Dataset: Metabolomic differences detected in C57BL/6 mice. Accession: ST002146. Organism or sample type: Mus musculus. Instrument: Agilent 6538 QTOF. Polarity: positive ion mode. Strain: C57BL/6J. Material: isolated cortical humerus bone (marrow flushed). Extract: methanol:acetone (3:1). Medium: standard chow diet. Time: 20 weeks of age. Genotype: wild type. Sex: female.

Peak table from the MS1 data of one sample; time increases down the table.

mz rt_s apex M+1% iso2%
213.144 239 2.0e3 - -
772.705 239 1.9e3 - -
161.106 239 1.8e3 - -
926.658 239 1.8e3 - -
840.694 239 1.7e3 - -
638.727 239 1.7e3 - -
1044.660 239 1.6e3 - -
304.171 239 1.5e3 - -
1088.637 239 1.4e3 - -
1272.533 239 1.2e3 - -
166.133 240 3.6e3 - -
546.823 240 3.5e3 - -
208.147 240 3.2e3 - -
644.347 240 3.1e3 66 -
642.362 240 3.0e3 75 -
620.758 240 3.0e3 - -
672.771 240 2.6e3 - -
149.115 240 2.5e3 - -
669.302 240 2.4e3 - -
607.880 240 2.4e3 - -
894.704 240 2.1e3 65 -
178.154 240 2.1e3 - -
268.257 240 2.1e3 - -
652.334 240 2.0e3 81 -
968.640 240 1.8e3 - -
868.696 240 1.7e3 - -
810.739 240 1.7e3 - -
1010.617 240 1.7e3 - -
578.774 240 1.7e3 - -
1002.671 240 1.7e3 - -
992.643 240 1.6e3 - -
164.139 242 4.8e3 - -
185.162 242 3.8e3 - -
478.838 242 3.4e3 - -
686.443 242 3.0e3 88 -
646.759 242 2.6e3 - -
876.735 242 2.4e3 - -
824.722 242 2.3e3 - -
920.710 242 2.2e3 - -
714.748 242 2.2e3 - -
548.826 242 2.1e3 - -
962.687 242 2.1e3 - -
384.844 242 2.0e3 - -
240.230 242 1.9e3 - -
1114.643 242 1.9e3 - -
978.666 242 1.8e3 - -
674.766 242 1.8e3 - -
1004.673 242 1.8e3 - -
800.710 242 1.6e3 - -
1014.697 242 1.5e3 - -
636.733 242 1.4e3 - -
263.200 242 1.3e3 - -
176.035 243 6.0e3 - -
420.882 243 5.6e3 - -
413.205 243 3.4e3 - -
605.892 243 2.7e3 65 -
438.850 243 2.7e3 - -
768.756 243 2.5e3 - -
480.834 243 2.0e3 - -
394.876 243 1.9e3 - -
784.730 243 1.9e3 - -
851.736 243 1.5e3 - -
278.225 243 1.4e3 - -
694.430 244 4.6e3 50 -
381.073 244 3.0e3 - -
422.875 244 1.9e3 - -
354.892 244 1.9e3 - -
803.418 244 1.5e3 - -
295.930 246 5.2e3 - -
187.955 246 4.4e3 - -
253.945 246 2.8e3 - -
227.950 246 2.7e3 - -
332.953 246 2.6e3 - -
651.837 246 2.5e3 - -
363.918 246 1.9e3 - -
548.818 246 1.8e3 - -
330.186 246 1.8e3 - -
1028.679 246 1.7e3 - -
751.784 246 1.4e3 - -
963.694 246 1.2e3 - -
126.019 247 5.0e3 - -
499.886 247 3.7e3 - -
111.088 247 3.2e3 - -
384.967 247 2.7e3 - -
741.322 247 2.5e3 - -
946.715 247 2.1e3 - -
297.926 247 2.1e3 - -
558.852 247 1.4e3 - -
680.433 248 5.4e3 - -
237.971 248 4.8e3 - -
316.980 248 4.3e3 - -
441.930 248 2.9e3 - -
431.905 248 2.5e3 - -
819.387 248 2.3e3 - -
672.924 248 2.2e3 - -
913.752 248 2.2e3 - -
669.375 248 2.1e3 96 -
389.916 248 2.0e3 - -
956.745 248 1.9e3 - -
1041.699 248 1.4e3 - -
